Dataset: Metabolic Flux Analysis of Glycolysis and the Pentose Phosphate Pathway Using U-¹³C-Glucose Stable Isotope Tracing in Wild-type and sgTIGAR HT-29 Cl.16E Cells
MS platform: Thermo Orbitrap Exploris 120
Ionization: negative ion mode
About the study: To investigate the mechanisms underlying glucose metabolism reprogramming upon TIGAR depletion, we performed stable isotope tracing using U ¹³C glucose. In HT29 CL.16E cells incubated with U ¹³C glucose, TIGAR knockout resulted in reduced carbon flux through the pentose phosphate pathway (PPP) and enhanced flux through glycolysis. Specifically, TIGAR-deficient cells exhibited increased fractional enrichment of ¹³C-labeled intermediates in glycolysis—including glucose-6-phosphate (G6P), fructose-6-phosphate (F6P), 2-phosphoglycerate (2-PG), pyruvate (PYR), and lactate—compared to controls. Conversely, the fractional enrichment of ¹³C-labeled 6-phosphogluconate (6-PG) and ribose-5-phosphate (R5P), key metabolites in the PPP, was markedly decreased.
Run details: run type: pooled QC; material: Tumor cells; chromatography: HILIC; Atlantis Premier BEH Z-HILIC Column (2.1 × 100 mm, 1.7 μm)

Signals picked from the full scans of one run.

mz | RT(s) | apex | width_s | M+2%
128.0353 | 32 | 9.2e4 | 10 | -
85.0295 | 32 | 8.0e4 | 4 | -
135.8948 | 32 | 6.4e4 | 4 | -
132.9002 | 32 | 2.8e4 | 4 | -
82.0299 | 32 | 2.2e4 | 3 | -
70.9939 | 32 | 2.2e4 | 2 | -
137.8920 | 32 | 2.2e4 | 4 | -
155.1078 | 33 | 2.0e5 | 2 | -
144.9918 | 33 | 7.3e4 | 1 | -
129.0921 | 33 | 6.3e4 | 5 | -
108.0455 | 33 | 4.7e4 | 3 | -
118.0510 | 33 | 2.7e4 | 36 | -
125.0972 | 33 | 2.7e4 | 2 | -
123.9021 | 33 | 2.1e5 | 2 | -
141.0921 | 33 | 1.7e5 | 2 | 20
125.9001 | 33 | 1.0e5 | 2 | -
114.9364 | 33 | 9.1e4 | 2 | -
83.0251 | 33 | 8.7e4 | 12 | -
72.9931 | 33 | 5.2e4 | 6 | -
149.0608 | 33 | 5.1e4 | 2 | -
116.9341 | 33 | 4.8e4 | 2 | -
103.9567 | 33 | 4.4e4 | 3 | -
154.9904 | 33 | 3.6e4 | 1 | -
127.8973 | 33 | 3.4e4 | 2 | -
153.0921 | 33 | 3.4e4 | 2 | -
148.0074 | 33 | 3.2e4 | 1 | -
75.0088 | 33 | 3.0e4 | 20 | -
93.0345 | 33 | 2.3e4 | 2 | -
147.9465 | 33 | 2.1e4 | 2 | -
89.0244 | 33 | 1.5e5 | 10 | -
130.0874 | 33 | 1.2e5 | 13 | -
74.0248 | 33 | 7.8e4 | 26 | -
132.0125 | 33 | 4.0e4 | 3 | -
78.9591 | 33 | 3.9e4 | 6 | -
74.0070 | 33 | 3.9e4 | 2 | -
143.0714 | 33 | 3.6e4 | 5 | -
159.1026 | 33 | 3.2e4 | 2 | -
96.9696 | 33 | 2.9e4 | 9 | -
130.0955 | 33 | 2.8e4 | 2 | -
109.0408 | 33 | 2.8e4 | 11 | -
156.0667 | 33 | 2.1e4 | 2 | -
144.0455 | 34 | 6.1e4 | 3 | -
111.0200 | 34 | 6.2e4 | 7 | -
151.0401 | 34 | 4.1e4 | 6 | -
103.9765 | 35 | 5.6e4 | 1 | -
69.9991 | 35 | 4.6e4 | 3 | -
101.0020 | 35 | 4.0e4 | 4 | -
102.0560 | 36 | 2.4e4 | 78 | -
80.0016 | 36 | 1.3e5 | 5 | -
90.0098 | 36 | 5.5e4 | 8 | -
99.9258 | 37 | 1.7e5 | 7 | -
95.0251 | 37 | 1.9e5 | 2 | -
143.9156 | 37 | 1.8e5 | 8 | -
88.0404 | 37 | 1.5e5 | 9 | -
144.9158 | 37 | 2.1e4 | 19 | -
96.0203 | 38 | 1.3e5 | 6 | -
135.9710 | 38 | 2.7e4 | 9 | -
99.9258 | 38 | 1.6e5 | 7 | -
130.0874 | 38 | 1.0e5 | 6 | -
98.9491 | 38 | 8.9e4 | 6 | -
118.9926 | 38 | 3.9e4 | 2 | -
146.9872 | 39 | 2.2e4 | 47 | -
134.0472 | 39 | 1.9e5 | 8 | -
92.0254 | 39 | 8.0e4 | 6 | -
112.9225 | 39 | 5.1e4 | 6 | -
108.0203 | 39 | 3.5e4 | 4 | -
85.9996 | 40 | 1.5e5 | 6 | -
111.0200 | 41 | 6.0e4 | 5 | -
118.9269 | 41 | 2.3e4 | 5 | -
91.0302 | 41 | 7.6e4 | 9 | -
118.0162 | 42 | 6.9e4 | 2 | -
130.0874 | 42 | 1.0e5 | 8 | -
78.9189 | 42 | 2.7e4 | 3 | -
136.8917 | 43 | 1.1e5 | 8 | -
80.0016 | 43 | 1.1e5 | 3 | -
89.0244 | 43 | 1.4e5 | 4 | -
118.9269 | 43 | 2.6e4 | 3 | -
98.9491 | 44 | 1.0e5 | 8 | -
117.9287 | 44 | 9.7e4 | 6 | -
124.0405 | 44 | 3.0e4 | 9 | -
128.0353 | 44 | 8.9e4 | 10 | -
112.9225 | 44 | 4.7e4 | 4 | -
76.9700 | 44 | 3.1e4 | 7 | -
115.0037 | 44 | 2.4e4 | 6 | -
98.0248 | 45 | 5.7e4 | 11 | -
118.9926 | 45 | 4.1e4 | 11 | -
118.9183 | 45 | 3.0e4 | 14 | -
89.0244 | 45 | 1.4e5 | 4 | -
137.0245 | 45 | 1.4e5 | 6 | -
83.0251 | 45 | 8.2e4 | 3 | -
92.0254 | 45 | 7.9e4 | 2 | -
122.0359 | 46 | 3.0e4 | 5 | -
115.0765 | 46 | 2.7e5 | 3 | -
123.9021 | 46 | 9.2e4 | 17 | -
118.9269 | 46 | 2.5e4 | 4 | -
85.9996 | 47 | 1.6e5 | 3 | -
132.0819 | 47 | 3.4e4 | 13 | -
80.0016 | 47 | 1.1e5 | 5 | -
112.9992 | 47 | 3.2e4 | 14 | -
94.9806 | 48 | 7.6e4 | 13 | -
